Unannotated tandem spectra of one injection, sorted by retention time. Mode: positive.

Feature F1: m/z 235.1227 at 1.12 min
157.0728 | 14%; 161.1256 | 15%;
163.1219 | 22%; 173.0919 | 41%;
175.1150 | 100%; 189.1100 | 48%;
191.0804 | 27%; 199.1712 | 27%;
215.0835 | 69%; 217.1223 | 69%

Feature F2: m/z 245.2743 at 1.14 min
135.0522 | 21%; 143.1052 | 32%;
159.0582 | 26%; 161.1094 | 18%;
185.0716 | 25%; 199.1626 | 34%;
209.0989 | 25%; 215.0560 | 20%;
217.1198 | 39%; 227.1546 | 100%

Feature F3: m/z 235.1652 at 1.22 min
159.0422 | 15%; 161.0968 | 16%;
163.1351 | 15%; 173.0941 | 52%;
175.1097 | 100%; 176.0784 | 13%;
189.1498 | 24%; 199.1115 | 14%;
215.1193 | 62%; 217.1394 | 76%

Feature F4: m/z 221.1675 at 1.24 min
111.0402 | 39%; 148.8988 | 30%;
161.0923 | 19%; 161.8968 | 19%;
173.1724 | 57%; 177.0844 | 20%;
192.1092 | 25%; 201.0193 | 100%;
201.9817 | 20%; 202.9983 | 36%

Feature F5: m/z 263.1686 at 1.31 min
143.0894 | 21%; 161.1272 | 24%;
177.0953 | 34%; 189.0256 | 21%;
199.1235 | 20%; 207.0492 | 26%;
217.0946 | 28%; 227.1004 | 52%;
243.1373 | 17%; 245.1084 | 100%

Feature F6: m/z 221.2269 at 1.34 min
107.0806 | 26%; 145.9905 | 33%;
163.0136 | 48%; 164.9906 | 28%;
178.0112 | 49%; 179.0222 | 25%;
192.0750 | 100%; 200.8157 | 51%;
202.1790 | 29%; 203.1022 | 27%

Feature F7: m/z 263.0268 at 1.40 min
161.1344 | 34%; 189.1164 | 32%;
199.1155 | 40%; 203.0606 | 29%;
207.0622 | 35%; 217.1153 | 44%;
220.1092 | 27%; 227.1391 | 61%;
235.0680 | 21%; 245.1389 | 100%

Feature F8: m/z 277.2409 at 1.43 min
163.1232 | 37%; 187.1496 | 17%;
205.1640 | 18%; 217.1805 | 87%;
231.1847 | 19%; 233.2065 | 13%;
235.1795 | 33%; 241.1683 | 47%;
242.1469 | 10%; 259.1620 | 100%

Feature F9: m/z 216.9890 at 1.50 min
137.0851 | 44%; 154.9595 | 39%;
161.1703 | 100%; 161.8657 | 40%;
170.9594 | 40%; 174.1469 | 52%;
185.1152 | 43%; 187.0533 | 40%;
196.9861 | 49%; 199.1791 | 68%

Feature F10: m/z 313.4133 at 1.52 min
172.1789 | 30%; 191.1929 | 27%;
204.8040 | 25%; 239.2015 | 33%;
257.2373 | 100%; 293.7822 | 31%;
294.1117 | 57%; 295.1435 | 31%;
295.8608 | 25%; 297.2282 | 64%

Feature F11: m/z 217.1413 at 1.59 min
107.1153 | 35%; 121.1172 | 44%;
159.0976 | 49%; 161.1232 | 100%;
171.1469 | 30%; 187.1059 | 57%;
196.8698 | 34%; 197.0464 | 35%;
197.9905 | 48%; 199.0886 | 43%

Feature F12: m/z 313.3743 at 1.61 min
123.1099 | 100%; 147.0353 | 42%;
165.2061 | 38%; 279.1953 | 42%;
294.8975 | 78%; 295.2233 | 43%;
296.1420 | 41%; 296.8906 | 51%;
297.2133 | 45%; 304.8969 | 41%

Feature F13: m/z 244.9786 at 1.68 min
120.0960 | 33%; 157.1444 | 24%;
171.1053 | 26%; 189.0577 | 45%;
199.1243 | 61%; 201.1322 | 34%;
209.0738 | 23%; 215.1199 | 42%;
217.1215 | 75%; 227.1029 | 100%

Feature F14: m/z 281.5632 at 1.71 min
180.0119 | 21%; 205.0715 | 100%;
206.0669 | 25%; 220.0222 | 30%;
231.0494 | 19%; 245.2153 | 9%;
247.2429 | 33%; 263.1059 | 53%;
264.1505 | 9%; 265.2027 | 17%

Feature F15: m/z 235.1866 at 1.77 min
157.0887 | 15%; 161.1153 | 22%;
163.0810 | 19%; 173.1148 | 53%;
175.0894 | 100%; 189.1432 | 47%;
191.0944 | 19%; 199.1221 | 24%;
215.1218 | 76%; 217.1074 | 71%

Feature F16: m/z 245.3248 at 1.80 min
120.0856 | 47%; 157.0464 | 41%;
175.1492 | 41%; 177.1098 | 30%;
185.0983 | 58%; 189.1092 | 54%;
199.1163 | 78%; 201.0745 | 34%;
217.1023 | 100%; 227.0762 | 75%

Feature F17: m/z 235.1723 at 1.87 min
119.0930 | 16%; 161.1374 | 21%;
173.0927 | 48%; 175.1105 | 100%;
189.1625 | 46%; 191.0819 | 27%;
199.1153 | 24%; 215.1135 | 81%;
216.1747 | 18%; 217.1312 | 90%

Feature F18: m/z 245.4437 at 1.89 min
159.0730 | 27%; 161.0397 | 25%;
171.1610 | 41%; 173.1731 | 32%;
189.0952 | 42%; 199.1773 | 60%;
201.1224 | 26%; 203.1428 | 33%;
217.0740 | 65%; 227.1105 | 100%

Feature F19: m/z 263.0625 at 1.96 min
161.0804 | 24%; 175.1275 | 28%;
177.1265 | 24%; 189.1077 | 39%;
199.0818 | 48%; 207.1214 | 49%;
217.1052 | 43%; 227.0948 | 74%;
234.9771 | 36%; 245.1225 | 100%

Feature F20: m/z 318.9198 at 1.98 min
211.2156 | 25%; 243.1438 | 17%;
257.0760 | 10%; 265.1187 | 18%;
283.1119 | 31%; 298.8408 | 9%;
299.2181 | 43%; 299.9561 | 15%;
301.1129 | 100%; 302.1616 | 15%

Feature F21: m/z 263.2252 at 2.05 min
161.1023 | 39%; 177.0547 | 16%;
189.0795 | 19%; 199.0974 | 49%;
203.1228 | 16%; 207.0760 | 33%;
217.0792 | 24%; 220.0537 | 19%;
227.1417 | 51%; 245.1275 | 100%

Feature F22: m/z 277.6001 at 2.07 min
163.0682 | 16%; 205.1076 | 13%;
217.1832 | 86%; 231.1447 | 21%;
233.1531 | 16%; 235.1838 | 28%;
241.1841 | 58%; 242.1461 | 12%;
259.1531 | 100%; 260.1685 | 23%

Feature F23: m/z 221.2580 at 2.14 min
111.1300 | 100%; 120.0837 | 35%;
161.1494 | 45%; 163.1326 | 85%;
175.1285 | 73%; 191.0829 | 59%;
191.9906 | 58%; 192.9935 | 79%;
201.0354 | 82%; 201.9279 | 37%

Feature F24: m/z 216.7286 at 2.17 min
141.9902 | 78%; 145.1780 | 70%;
155.9281 | 64%; 156.9906 | 100%;
159.0845 | 64%; 187.0429 | 97%;
190.9595 | 47%; 197.0645 | 95%;
198.9541 | 83%; 199.9282 | 66%

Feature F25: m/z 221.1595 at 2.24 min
111.0436 | 96%; 147.1317 | 30%;
149.1552 | 29%; 163.1075 | 80%;
177.0527 | 25%; 179.1033 | 26%;
192.1285 | 38%; 200.8835 | 100%;
202.1563 | 60%; 203.0715 | 48%

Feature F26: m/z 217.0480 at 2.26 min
119.1580 | 43%; 121.0376 | 92%;
158.9910 | 98%; 161.0488 | 79%;
173.1173 | 100%; 174.9477 | 43%;
186.0529 | 34%; 198.1620 | 41%;
199.1270 | 38%; 200.8956 | 49%

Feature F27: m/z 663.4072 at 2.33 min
495.2451 | 15%; 496.2968 | 15%;
551.2393 | 100%; 552.2728 | 37%;
607.3494 | 86%; 608.3356 | 32%;
615.9825 | 9%; 616.8776 | 14%;
617.1532 | 8%; 646.9292 | 7%

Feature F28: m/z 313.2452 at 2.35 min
165.1628 | 51%; 222.9904 | 47%;
253.1076 | 49%; 257.2210 | 79%;
268.1962 | 57%; 283.1469 | 52%;
294.1352 | 55%; 295.9794 | 100%;
296.2853 | 97%; 297.1945 | 54%

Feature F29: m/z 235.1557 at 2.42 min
147.0926 | 13%; 161.1039 | 22%;
173.1300 | 52%; 175.1036 | 100%;
176.1173 | 13%; 189.1307 | 46%;
191.1356 | 14%; 199.1219 | 19%;
215.1227 | 54%; 217.1317 | 75%

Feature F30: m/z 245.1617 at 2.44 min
120.1403 | 41%; 159.1363 | 63%;
173.0776 | 35%; 175.1049 | 57%;
185.1760 | 52%; 199.1424 | 83%;
201.0961 | 35%; 215.0956 | 61%;
217.1553 | 72%; 227.0401 | 100%

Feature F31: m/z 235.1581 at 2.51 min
161.1155 | 31%; 163.1231 | 14%;
173.1057 | 46%; 175.1295 | 100%;
187.1288 | 17%; 189.1015 | 35%;
199.1138 | 23%; 207.1590 | 18%;
215.1327 | 68%; 217.1109 | 68%

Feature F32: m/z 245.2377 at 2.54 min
143.1534 | 18%; 157.1672 | 22%;
173.1270 | 20%; 185.0853 | 34%;
189.1357 | 57%; 199.1379 | 57%;
209.1075 | 35%; 215.1242 | 48%;
217.1190 | 78%; 227.1293 | 100%

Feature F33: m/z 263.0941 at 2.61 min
159.0987 | 27%; 161.1252 | 36%;
163.1248 | 25%; 189.0208 | 30%;
199.1231 | 53%; 203.1017 | 27%;
217.1396 | 21%; 220.0319 | 20%;
227.1121 | 47%; 245.1122 | 100%

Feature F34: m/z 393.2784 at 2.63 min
148.9757 | 28%; 267.1096 | 30%;
268.1436 | 100%; 269.2125 | 47%;
335.2361 | 20%; 370.9666 | 23%;
371.7548 | 26%; 374.3183 | 17%;
376.2061 | 69%; 377.1648 | 22%

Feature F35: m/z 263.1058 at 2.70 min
143.1364 | 19%; 161.1063 | 25%;
189.1009 | 33%; 199.0800 | 36%;
203.1254 | 22%; 207.0205 | 32%;
217.1781 | 31%; 220.0388 | 25%;
227.0652 | 55%; 245.0969 | 100%

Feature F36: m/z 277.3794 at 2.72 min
163.1472 | 32%; 187.0992 | 13%;
205.1308 | 14%; 217.1651 | 58%;
231.0873 | 7%; 233.1034 | 16%;
235.1532 | 18%; 241.1403 | 47%;
259.1520 | 100%; 260.2340 | 7%

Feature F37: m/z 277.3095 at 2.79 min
145.0803 | 10%; 163.1501 | 16%;
187.1248 | 24%; 205.1016 | 12%;
217.2137 | 88%; 231.1785 | 12%;
233.1756 | 16%; 235.1542 | 22%;
241.1166 | 62%; 259.1481 | 100%

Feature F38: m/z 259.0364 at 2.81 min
123.0824 | 50%; 137.1396 | 51%;
141.1135 | 66%; 142.1716 | 47%;
173.9144 | 45%; 184.0848 | 57%;
217.1723 | 39%; 231.0056 | 49%;
239.8030 | 44%; 241.1070 | 100%

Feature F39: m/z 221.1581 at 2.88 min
111.0016 | 40%; 119.0128 | 67%;
155.0491 | 22%; 158.9594 | 20%;
162.8969 | 32%; 163.1758 | 63%;
175.0532 | 39%; 200.9761 | 84%;
201.1996 | 100%; 203.1206 | 79%

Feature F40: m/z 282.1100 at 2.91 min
121.0899 | 10%; 180.0445 | 20%;
205.0810 | 100%; 206.0853 | 24%;
220.0425 | 19%; 231.0677 | 12%;
247.2206 | 34%; 262.2691 | 10%;
263.0353 | 33%; 265.1167 | 15%

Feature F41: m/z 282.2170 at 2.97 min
180.0525 | 25%; 205.0619 | 100%;
206.0480 | 18%; 219.9897 | 13%;
221.1055 | 7%; 231.1229 | 20%;
247.2385 | 22%; 263.0294 | 33%;
263.1952 | 7%; 265.2078 | 19%

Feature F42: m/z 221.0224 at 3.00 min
111.1248 | 15%; 155.0841 | 20%;
159.0986 | 54%; 160.0534 | 19%;
165.1667 | 25%; 175.2098 | 34%;
192.9281 | 15%; 200.9510 | 100%;
201.1489 | 24%; 201.7595 | 14%

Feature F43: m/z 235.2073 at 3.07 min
161.1630 | 22%; 163.1277 | 18%;
173.0616 | 47%; 174.1358 | 14%;
175.1100 | 100%; 189.0951 | 35%;
191.0919 | 19%; 199.1339 | 23%;
215.1097 | 74%; 217.1287 | 76%

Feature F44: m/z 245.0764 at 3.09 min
145.0968 | 47%; 159.1483 | 37%;
171.0812 | 37%; 189.0257 | 41%;
199.0907 | 40%; 201.0914 | 26%;
215.0648 | 57%; 217.1694 | 25%;
225.0711 | 28%; 227.1190 | 100%

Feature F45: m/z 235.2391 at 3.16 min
161.1015 | 14%; 173.1133 | 47%;
175.0988 | 100%; 187.1663 | 13%;
189.1047 | 44%; 191.1028 | 21%;
199.1311 | 21%; 207.1116 | 14%;
215.1346 | 62%; 217.1402 | 82%

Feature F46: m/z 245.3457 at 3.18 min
145.1359 | 49%; 173.1143 | 38%;
185.1961 | 55%; 189.1010 | 63%;
199.0958 | 93%; 200.0945 | 29%;
209.0480 | 34%; 215.1833 | 30%;
217.1431 | 82%; 227.0794 | 100%

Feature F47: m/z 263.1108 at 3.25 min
161.1152 | 34%; 171.1085 | 27%;
189.1605 | 36%; 199.1622 | 51%;
203.1905 | 30%; 207.0687 | 22%;
217.1109 | 36%; 220.0479 | 26%;
227.1067 | 72%; 245.1188 | 100%

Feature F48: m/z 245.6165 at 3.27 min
120.1131 | 34%; 157.0120 | 33%;
171.1436 | 33%; 173.0521 | 40%;
182.0566 | 38%; 185.0408 | 40%;
199.0430 | 48%; 217.0898 | 75%;
227.0625 | 100%; 227.2652 | 50%

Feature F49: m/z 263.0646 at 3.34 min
161.0437 | 41%; 175.9889 | 23%;
177.0837 | 39%; 199.1125 | 30%;
207.1057 | 60%; 217.1129 | 45%;
227.1599 | 54%; 235.0735 | 30%;
243.1146 | 28%; 245.0935 | 100%

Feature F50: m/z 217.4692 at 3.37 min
109.1440 | 49%; 121.0685 | 44%;
135.1417 | 45%; 136.9280 | 24%;
157.1056 | 40%; 158.9699 | 34%;
175.1020 | 50%; 189.0721 | 100%;
198.8966 | 25%; 200.9902 | 19%

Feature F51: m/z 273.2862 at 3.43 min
122.1468 | 9%; 144.0980 | 61%;
213.0852 | 13%; 219.0555 | 10%;
227.1937 | 10%; 235.0844 | 9%;
237.0481 | 10%; 254.1708 | 12%;
255.0508 | 100%; 256.1620 | 12%

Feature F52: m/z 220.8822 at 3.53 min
159.0870 | 100%; 160.0567 | 34%;
161.1563 | 27%; 163.1163 | 11%;
173.0055 | 8%; 177.0237 | 16%;
201.0363 | 94%; 202.0948 | 16%;
203.1438 | 12%; 219.0873 | 10%

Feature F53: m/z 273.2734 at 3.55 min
133.1469 | 17%; 144.0628 | 100%;
145.1182 | 33%; 228.9814 | 21%;
229.9962 | 20%; 237.1428 | 16%;
253.0853 | 43%; 254.1159 | 33%;
255.0976 | 73%; 256.0995 | 33%

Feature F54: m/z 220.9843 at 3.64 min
159.0941 | 59%; 160.1232 | 27%;
163.1158 | 24%; 176.0555 | 22%;
176.9683 | 34%; 191.0638 | 43%;
192.9834 | 52%; 193.1590 | 40%;
201.0100 | 100%; 203.1024 | 86%

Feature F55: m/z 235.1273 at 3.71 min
157.1483 | 13%; 161.1086 | 24%;
173.0751 | 45%; 175.0806 | 100%;
176.0940 | 14%; 189.1519 | 45%;
191.0938 | 13%; 199.0844 | 19%;
215.1592 | 63%; 217.1239 | 72%

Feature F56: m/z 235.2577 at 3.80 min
161.0935 | 28%; 163.1397 | 17%;
173.0871 | 57%; 175.1165 | 100%;
187.1526 | 14%; 189.1346 | 32%;
199.1273 | 21%; 215.1341 | 61%;
216.0380 | 13%; 217.1407 | 84%

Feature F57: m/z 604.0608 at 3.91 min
326.1920 | 29%; 360.1591 | 23%;
381.0793 | 23%; 489.1763 | 100%;
490.1972 | 20%; 549.4689 | 21%;
556.9152 | 20%; 558.6642 | 23%;
583.2115 | 32%; 585.9186 | 25%

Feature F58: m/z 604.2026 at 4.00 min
490.2033 | 51%; 543.2274 | 54%;
544.1238 | 58%; 557.0444 | 65%;
559.0446 | 100%; 566.9075 | 52%;
584.7665 | 58%; 585.7575 | 76%;
586.8247 | 70%; 588.0651 | 69%

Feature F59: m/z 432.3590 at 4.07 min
413.2580 | 12%; 414.2992 | 4%;
415.1906 | 100%; 416.2302 | 16%

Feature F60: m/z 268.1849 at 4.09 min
119.1049 | 54%; 136.0991 | 35%;
191.0808 | 30%; 215.0531 | 39%;
224.0840 | 49%; 234.0576 | 32%;
248.9639 | 55%; 249.1747 | 92%;
250.1149 | 62%; 251.0466 | 100%

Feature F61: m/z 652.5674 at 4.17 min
227.0929 | 3%; 244.1160 | 78%;
245.0812 | 10%; 381.2755 | 3%;
409.2458 | 8%; 440.1849 | 100%;
441.1783 | 20%

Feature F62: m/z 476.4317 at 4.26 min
177.1272 | 3%; 229.0859 | 27%;
230.1618 | 4%; 424.2093 | 4%;
459.2072 | 100%; 460.2057 | 27%

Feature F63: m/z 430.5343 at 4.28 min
207.1057 | 9%; 267.0851 | 12%;
395.1547 | 11%; 398.3013 | 9%;
411.0087 | 16%; 411.2862 | 11%;
412.2541 | 100%; 413.2453 | 28%;
414.0896 | 18%; 415.1918 | 50%

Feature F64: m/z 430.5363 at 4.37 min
216.1788 | 8%; 229.1364 | 8%;
327.1678 | 10%; 384.0337 | 11%;
395.1947 | 13%; 411.1763 | 9%;
412.2319 | 100%; 413.1863 | 40%;
414.1607 | 8%; 415.1117 | 37%

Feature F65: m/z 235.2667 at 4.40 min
147.1215 | 16%; 159.0675 | 16%;
161.1210 | 21%; 163.1028 | 14%;
173.0854 | 44%; 175.1115 | 100%;
189.0921 | 40%; 199.1477 | 21%;
215.0998 | 72%; 217.1134 | 63%

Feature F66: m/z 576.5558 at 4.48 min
183.1215 | 17%; 211.1390 | 38%;
223.1874 | 10%; 251.1222 | 48%;
252.0512 | 7%; 326.1695 | 79%;
327.1732 | 9%; 439.2363 | 9%;
461.2719 | 100%; 462.2228 | 20%

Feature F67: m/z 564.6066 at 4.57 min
209.1087 | 4%; 322.2551 | 13%;
435.3206 | 35%; 453.3604 | 5%;
502.8681 | 3%; 518.7670 | 4%;
546.3307 | 3%; 547.2485 | 84%;
548.3433 | 100%

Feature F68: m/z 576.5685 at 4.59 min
183.1273 | 17%; 211.1564 | 29%;
251.1118 | 37%; 252.1778 | 10%;
326.1734 | 73%; 327.1334 | 12%;
461.2718 | 100%; 462.2708 | 29%;
512.9703 | 10%; 557.6600 | 8%

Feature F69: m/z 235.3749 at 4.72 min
101.1028 | 28%; 161.0496 | 28%;
173.0678 | 57%; 175.0989 | 100%;
176.0799 | 27%; 189.1404 | 24%;
199.0899 | 20%; 215.1203 | 73%;
216.0998 | 19%; 217.1294 | 78%

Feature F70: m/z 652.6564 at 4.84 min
244.0814 | 11%; 420.0875 | 9%;
440.1490 | 13%; 441.2775 | 14%;
587.9363 | 10%; 590.0462 | 9%;
633.9514 | 15%; 635.2603 | 100%;
635.8115 | 13%; 636.2341 | 33%

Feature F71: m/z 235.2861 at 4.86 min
147.1217 | 19%; 159.0909 | 19%;
161.1453 | 26%; 173.0779 | 44%;
175.1150 | 100%; 177.0767 | 30%;
189.1692 | 41%; 199.1555 | 27%;
215.0840 | 76%; 217.1176 | 92%

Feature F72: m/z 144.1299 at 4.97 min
114.1468 | 100%

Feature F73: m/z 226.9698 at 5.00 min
100.0902 | 27%; 115.0531 | 33%;
132.1143 | 27%; 164.9907 | 53%;
169.0457 | 46%; 194.9594 | 24%;
198.0844 | 36%; 207.1324 | 100%;
209.1517 | 34%; 212.9940 | 56%

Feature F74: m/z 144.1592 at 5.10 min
113.9641 | 100%

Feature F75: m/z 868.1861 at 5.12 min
720.3637 | 15%; 721.3693 | 12%;
722.3938 | 10%; 723.3957 | 9%;
848.5778 | 12%; 849.4365 | 9%;
850.4415 | 100%; 851.4286 | 40%;
865.4250 | 9%; 866.4080 | 48%

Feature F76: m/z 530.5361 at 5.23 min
229.1292 | 100%; 230.1012 | 10%;
245.0937 | 7%; 302.1288 | 28%;
303.1324 | 8%; 376.1953 | 49%;
377.2002 | 9%; 399.1623 | 9%;
512.2086 | 6%; 513.2134 | 5%

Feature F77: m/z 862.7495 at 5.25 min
408.2465 | 31%; 409.2878 | 8%;
570.4014 | 7%; 714.3507 | 10%;
716.3475 | 100%; 717.3000 | 47%;
718.2802 | 12%; 814.6380 | 9%;
816.0453 | 8%; 860.3389 | 25%

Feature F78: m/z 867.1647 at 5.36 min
394.3161 | 4%; 412.2781 | 31%;
413.3104 | 6%; 414.3272 | 7%;
720.4283 | 100%; 721.4117 | 40%;
722.3999 | 34%; 723.3463 | 6%;
850.4324 | 52%; 864.4424 | 6%

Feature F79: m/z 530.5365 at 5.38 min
229.1100 | 100%; 376.1817 | 85%;
459.1967 | 46%; 470.2434 | 49%;
483.0784 | 38%; 494.0220 | 46%;
511.1143 | 39%; 511.8233 | 42%;
512.1556 | 89%; 513.1697 | 54%

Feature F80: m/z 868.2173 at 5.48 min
378.2852 | 11%; 396.3327 | 3%;
414.3174 | 29%; 415.3330 | 6%;
576.3255 | 5%; 722.4186 | 100%;
723.3958 | 48%; 724.4142 | 9%;
850.4858 | 14%; 866.4924 | 5%

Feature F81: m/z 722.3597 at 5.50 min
378.3088 | 8%; 414.3227 | 85%;
415.2796 | 17%; 576.3204 | 100%;
577.3115 | 30%; 578.3287 | 9%;
704.3879 | 10%; 705.3871 | 6%;
720.3959 | 15%; 722.3624 | 11%

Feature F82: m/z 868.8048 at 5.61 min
414.3248 | 16%; 720.4199 | 6%;
722.4109 | 45%; 723.3909 | 19%;
724.3605 | 15%; 848.5423 | 7%;
850.4626 | 100%; 851.4893 | 43%;
852.4464 | 9%; 866.4357 | 32%

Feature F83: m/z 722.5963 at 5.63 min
378.3348 | 5%; 398.3422 | 6%;
414.2960 | 15%; 415.3422 | 5%;
576.3541 | 24%; 577.3443 | 9%;
704.3730 | 100%; 705.3570 | 38%;
706.4414 | 8%; 720.3244 | 6%

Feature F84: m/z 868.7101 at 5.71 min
396.2944 | 11%; 704.4510 | 8%;
706.4636 | 11%; 707.4390 | 8%;
720.3958 | 10%; 722.4099 | 11%;
850.4841 | 100%; 851.4382 | 43%;
852.4484 | 13%; 866.4443 | 93%

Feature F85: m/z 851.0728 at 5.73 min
364.3232 | 14%; 380.2595 | 6%;
396.3334 | 26%; 397.2339 | 9%;
398.3088 | 8%; 704.3945 | 100%;
705.3547 | 46%; 706.3955 | 74%;
707.4023 | 13%; 848.4037 | 8%

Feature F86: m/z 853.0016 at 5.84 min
380.2465 | 4%; 398.3264 | 18%;
399.2953 | 7%; 706.4069 | 100%;
707.4162 | 42%; 708.3817 | 10%

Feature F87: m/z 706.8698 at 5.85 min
380.2870 | 5%; 398.3021 | 75%;
399.3496 | 34%; 560.3407 | 100%;
561.3507 | 34%; 562.2994 | 5%

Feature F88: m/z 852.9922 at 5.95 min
380.3384 | 3%; 398.3359 | 21%;
399.3239 | 7%; 560.3239 | 3%;
706.4270 | 100%; 707.3820 | 48%;
708.4513 | 9%

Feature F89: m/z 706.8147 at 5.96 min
380.3610 | 10%; 398.3328 | 72%;
399.2979 | 18%; 560.3429 | 100%;
561.3182 | 39%; 562.3908 | 12%

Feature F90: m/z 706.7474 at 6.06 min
380.2921 | 8%; 398.3167 | 51%;
399.3389 | 15%; 560.3267 | 100%;
561.3219 | 37%; 562.3611 | 5%;
704.3342 | 3%

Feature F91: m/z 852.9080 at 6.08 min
398.3506 | 26%; 399.3508 | 6%;
560.4038 | 3%; 706.4320 | 100%;
707.3647 | 46%; 708.3938 | 12%;
850.4933 | 3%

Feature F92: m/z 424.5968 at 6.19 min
151.0944 | 28%; 177.1372 | 20%;
195.1385 | 27%; 247.1428 | 20%;
275.1865 | 44%; 293.2151 | 100%;
294.1187 | 28%; 405.2048 | 51%;
406.2132 | 85%; 407.1859 | 59%

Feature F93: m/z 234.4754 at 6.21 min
123.1404 | 5%; 147.1375 | 5%;
157.1364 | 8%; 173.0721 | 43%;
174.0503 | 10%; 175.1112 | 100%;
176.1033 | 13%; 187.1409 | 18%;
215.1328 | 40%; 216.0828 | 10%

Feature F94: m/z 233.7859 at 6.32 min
111.1108 | 8%; 133.1232 | 8%;
145.0757 | 18%; 157.1265 | 6%;
173.0910 | 53%; 175.1061 | 100%;
187.0906 | 21%; 189.1912 | 10%;
205.1560 | 6%; 215.1442 | 63%

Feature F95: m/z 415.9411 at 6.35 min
270.0715 | 26%; 359.2176 | 78%;
360.0624 | 27%; 361.1333 | 14%;
371.1317 | 18%; 396.2656 | 45%;
397.1833 | 39%; 398.2611 | 100%;
399.1919 | 39%; 414.2973 | 72%

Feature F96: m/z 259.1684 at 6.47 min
135.1758 | 87%; 147.9593 | 30%;
155.0093 | 28%; 173.9673 | 39%;
187.0786 | 54%; 198.9743 | 48%;
239.1590 | 100%; 240.8345 | 27%;
241.1177 | 54%; 243.0849 | 31%

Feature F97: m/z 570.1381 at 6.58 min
383.1096 | 45%; 443.9201 | 29%;
465.1672 | 33%; 512.1191 | 35%;
523.0620 | 36%; 534.9765 | 45%;
550.9669 | 67%; 551.9494 | 57%;
553.1358 | 100%; 558.1469 | 31%

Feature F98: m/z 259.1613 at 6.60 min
145.1049 | 53%; 171.0910 | 50%;
173.9916 | 77%; 187.0195 | 26%;
229.2659 | 45%; 230.2616 | 48%;
235.7838 | 40%; 239.1667 | 85%;
240.2288 | 69%; 241.0796 | 100%

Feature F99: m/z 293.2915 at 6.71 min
135.1020 | 6%; 145.1084 | 6%;
159.1419 | 5%; 183.0368 | 6%;
223.0374 | 6%; 255.1325 | 5%;
257.2024 | 12%; 273.1701 | 40%;
274.1490 | 16%; 275.1703 | 100%

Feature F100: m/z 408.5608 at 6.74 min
277.1871 | 90%; 281.1655 | 14%;
295.1229 | 58%; 361.9719 | 15%;
363.1617 | 17%; 379.1852 | 15%;
389.1164 | 54%; 390.1848 | 100%;
391.2296 | 56%; 392.1308 | 25%

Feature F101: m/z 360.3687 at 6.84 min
243.0454 | 100%; 244.1028 | 10%;
314.9793 | 9%; 332.1204 | 6%;
341.1396 | 7%; 342.2618 | 8%;
343.0734 | 83%; 344.0402 | 22%;
345.1511 | 33%; 346.2073 | 9%

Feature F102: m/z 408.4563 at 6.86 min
165.0688 | 38%; 192.9723 | 34%;
277.1300 | 14%; 287.0470 | 100%;
296.1158 | 14%; 351.0564 | 15%;
372.0751 | 16%; 389.1626 | 44%;
390.2163 | 47%; 391.1726 | 46%

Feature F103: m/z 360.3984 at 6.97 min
217.0809 | 29%; 258.8608 | 33%;
273.1713 | 30%; 277.1360 | 62%;
323.1530 | 27%; 333.8829 | 32%;
341.1097 | 100%; 342.3024 | 41%;
343.1161 | 64%; 344.0559 | 39%

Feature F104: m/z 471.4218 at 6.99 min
297.1637 | 15%; 351.2790 | 5%;
369.2900 | 12%; 434.2310 | 5%;
435.3007 | 47%; 436.2989 | 16%;
452.2790 | 89%; 453.2612 | 100%;
454.2336 | 32%; 455.1718 | 5%

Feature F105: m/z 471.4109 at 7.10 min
277.1880 | 9%; 312.2366 | 9%;
388.2239 | 4%; 434.2860 | 12%;
435.2968 | 15%; 436.2876 | 4%;
451.3120 | 6%; 452.2920 | 100%;
453.2590 | 45%; 454.2213 | 14%

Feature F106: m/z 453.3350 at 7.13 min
324.1718 | 9%; 392.2454 | 9%;
417.2216 | 14%; 419.0224 | 7%;
433.2138 | 7%; 434.1599 | 21%;
435.2224 | 60%; 436.2652 | 100%;
437.1800 | 21%; 437.3313 | 7%

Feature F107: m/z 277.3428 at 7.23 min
121.1567 | 33%; 135.1415 | 100%;
147.0752 | 14%; 149.1449 | 43%;
159.1272 | 18%; 163.1534 | 15%;
177.0804 | 12%; 185.0719 | 15%;
241.1599 | 36%; 259.2014 | 35%

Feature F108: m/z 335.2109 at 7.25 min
315.2047 | 4%; 316.2392 | 10%;
317.1665 | 100%; 318.1863 | 15%

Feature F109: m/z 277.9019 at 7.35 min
109.1111 | 29%; 135.1223 | 60%;
146.0685 | 27%; 147.1391 | 36%;
149.0766 | 39%; 159.0706 | 31%;
161.2027 | 82%; 231.1004 | 46%;
259.1753 | 100%; 261.0612 | 33%

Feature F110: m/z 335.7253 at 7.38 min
192.2406 | 7%; 233.1470 | 6%;
245.0924 | 8%; 261.0726 | 10%;
289.1611 | 7%; 316.1920 | 85%;
317.1783 | 100%; 318.2338 | 21%;
319.2390 | 47%; 326.1447 | 9%

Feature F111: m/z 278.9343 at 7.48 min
107.1363 | 13%; 135.1318 | 100%;
147.0986 | 13%; 149.1460 | 44%;
163.2030 | 17%; 177.1159 | 12%;
195.1024 | 11%; 241.1693 | 35%;
259.1692 | 50%; 261.1705 | 12%

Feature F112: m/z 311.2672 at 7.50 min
159.1021 | 4%; 177.1486 | 12%;
195.1337 | 10%; 257.2014 | 5%;
275.2123 | 36%; 291.1253 | 9%;
292.1357 | 3%; 293.1974 | 100%;
294.1776 | 11%

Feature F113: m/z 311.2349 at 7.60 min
151.0920 | 9%; 173.1394 | 5%;
175.0049 | 5%; 237.1591 | 5%;
273.1783 | 13%; 275.1929 | 17%;
291.1682 | 100%; 292.1584 | 16%;
293.1921 | 63%; 294.1439 | 8%

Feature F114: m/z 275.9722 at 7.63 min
105.1307 | 21%; 133.0681 | 16%;
145.0241 | 24%; 147.1818 | 27%;
159.1073 | 100%; 161.1596 | 16%;
175.1654 | 15%; 219.1325 | 15%;
239.1508 | 54%; 257.1771 | 70%

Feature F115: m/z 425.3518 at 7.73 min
277.2195 | 8%; 295.2008 | 13%;
313.1950 | 29%; 337.1560 | 8%;
380.3067 | 58%; 389.2442 | 12%;
405.2331 | 6%; 406.2224 | 6%;
407.2564 | 100%; 408.3087 | 42%

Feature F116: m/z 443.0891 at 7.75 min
265.1060 | 7%; 313.1678 | 10%;
337.1641 | 7%; 405.2505 | 9%;
407.2485 | 30%; 408.2704 | 9%;
423.2405 | 33%; 424.2089 | 13%;
425.2366 | 100%; 426.2330 | 36%

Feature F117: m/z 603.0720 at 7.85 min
529.0994 | 7%; 543.1461 | 6%;
553.1169 | 5%; 561.1289 | 100%;
562.1304 | 30%; 570.1034 | 11%;
571.1487 | 6%; 584.1373 | 19%;
585.1292 | 53%; 586.1721 | 19%

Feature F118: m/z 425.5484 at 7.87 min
265.1683 | 23%; 277.2045 | 34%;
283.1523 | 21%; 295.2021 | 30%;
380.3070 | 97%; 381.3273 | 25%;
389.2572 | 25%; 407.2290 | 85%;
408.3003 | 100%; 409.3201 | 19%

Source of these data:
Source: Fungi
Instrument: amaZon X
Preparation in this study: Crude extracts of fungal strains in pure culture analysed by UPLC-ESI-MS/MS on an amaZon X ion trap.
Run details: method: UPLC-ESI-MS/MS, amaZon X; material: crude extract of pure fungal culture; setting: root endosphere isolate
Dataset: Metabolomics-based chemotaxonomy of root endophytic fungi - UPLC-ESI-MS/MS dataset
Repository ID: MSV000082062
